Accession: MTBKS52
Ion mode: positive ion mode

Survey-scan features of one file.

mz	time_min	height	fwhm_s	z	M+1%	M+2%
305.141	0.83	2.0e2	3	-	-	-
258.115	0.84	2.3e2	3	-	-	-
130.050	0.85	4.2e2	3	-	-	-
186.023	0.85	1.1e2	3	-	-	-
148.061	0.85	6.6e2	3	-	-	-
104.073	0.85	1.6e2	2	-	-	-
102.057	0.85	1.4e2	4	-	-	-
219.034	0.87	1.1e2	5	-	-	-
215.025	0.87	9.6e1	3	-	-	-
104.108	0.88	2.2e2	4	-	-	-
456.128	0.89	7.7e1	2	-	-	-
138.057	0.90	3.5e2	2	-	-	-
457.119	0.90	5.9e1	2	-	-	-
293.068	0.91	5.2e2	2	-	-	-
263.021	0.92	5.5e2	7	-	-	-
116.071	0.92	3.3e2	2	-	-	-
247.049	0.92	1.3e2	7	-	-	-
490.184	0.93	2.2e2	4	-	-	-
1065.325	0.93	1.5e2	4	-	-	-
476.170	0.93	8.4e1	5	-	-	-
543.137	0.94	7.5e2	3	1	24	15
325.118	0.94	7.1e2	3	1	15	-
382.087	0.94	5.7e2	5	-	-	-
383.086	0.94	4.4e2	5	1	17	-
335.070	0.94	4.0e2	3	-	-	-
343.130	0.94	3.5e2	4	-	-	-
127.042	0.94	3.3e2	4	1	8	-
145.054	0.94	2.1e2	4	1	9	-
705.193	0.94	1.8e2	2	-	-	-
685.250	0.94	1.5e2	3	-	-	-
523.194	0.94	1.3e2	3	-	-	-
361.142	0.94	1.3e2	2	-	-	-
363.078	0.94	1.2e2	2	-	-	-
163.063	0.94	1.2e2	4	-	-	-
289.096	0.94	1.2e2	3	-	-	-
489.199	0.94	9.9e1	5	-	-	-
707.221	0.94	9.4e1	5	-	-	-
527.163	0.94	9.1e1	2	-	-	-
1407.443	0.94	8.5e1	4	-	-	-
366.114	0.94	6.6e1	5	-	-	-
666.188	0.94	6.5e1	3	-	-	-
109.031	0.94	6.0e1	2	-	-	-
123.058	0.95	1.1e2	3	-	-	-
783.224	0.95	1.1e2	4	-	-	-
163.066	0.95	9.8e1	5	-	-	-
541.140	0.95	7.5e1	3	1	49	-
706.207	0.95	7.4e1	3	-	-	-
883.262	0.95	7.4e1	3	2	68	-
514.138	0.95	6.6e1	4	-	-	-
348.073	0.96	8.0e2	2	-	-	-
723.203	0.96	2.8e2	3	1	32	-
484.122	0.96	1.1e2	3	-	-	-
576.106	0.96	7.9e1	4	1	54	-
558.099	0.96	7.3e1	4	-	-	-
724.218	0.96	6.8e1	3	-	-	-
365.110	0.96	3.8e2	5	-	-	-
276.125	0.96	1.8e2	4	-	-	-
738.161	0.96	1.7e2	4	1	54	24
396.042	0.96	8.7e1	7	-	-	-
279.052	0.96	7.4e1	4	-	-	-
558.091	0.96	5.8e1	4	-	-	-
275.999	0.98	6.1e1	8	-	-	-
277.039	1.07	5.8e1	3	-	-	-
277.979	1.10	8.2e1	8	1	16	-
277.974	1.12	7.7e1	4	-	-	-
276.125	1.16	5.9e1	3	-	-	-
118.089	1.29	1.2e2	4	-	-	-
348.074	1.30	8.6e2	3	-	-	-
277.038	1.30	1.1e2	3	-	-	-
146.096	1.30	7.1e1	3	-	-	-
217.137	1.30	7.1e1	2	-	-	-
364.071	1.31	7.4e1	2	-	-	-
161.096	1.32	6.6e1	2	-	-	-
185.013	1.34	8.0e1	6	-	-	-
133.036	1.42	7.3e1	5	-	-	-
150.063	1.43	1.1e2	5	-	-	-
169.018	1.47	2.2e2	3	1	13	-
242.996	1.47	1.3e2	4	1	13	-
462.985	1.47	9.3e1	3	-	-	-
449.978	1.47	8.3e1	2	-	-	-
113.026	1.47	7.2e1	3	-	-	-
222.068	1.47	6.8e1	3	-	-	-
141.022	1.47	6.8e1	4	-	-	-
337.095	1.48	2.3e2	3	1	18	-
393.989	1.49	2.8e2	3	-	-	-
438.988	1.49	1.7e2	3	-	-	-
409.026	1.49	7.9e1	3	-	-	-
157.018	1.49	7.3e1	6	-	-	-
111.011	1.49	7.2e1	3	-	-	-
440.988	1.49	6.8e1	2	-	-	-
129.020	1.50	2.1e2	3	-	-	-
139.006	1.50	2.0e2	3	-	-	-
229.160	1.51	5.7e1	3	1	11	-
123.046	1.65	2.6e2	7	1	11	-
165.058	1.66	2.7e2	7	1	13	-
332.141	1.83	1.4e2	3	-	-	-
113.037	1.83	6.3e1	3	-	-	-
113.039	1.83	6.4e1	5	-	-	-
182.083	1.87	4.8e2	2	1	15	-
165.057	1.87	3.6e2	3	-	-	-
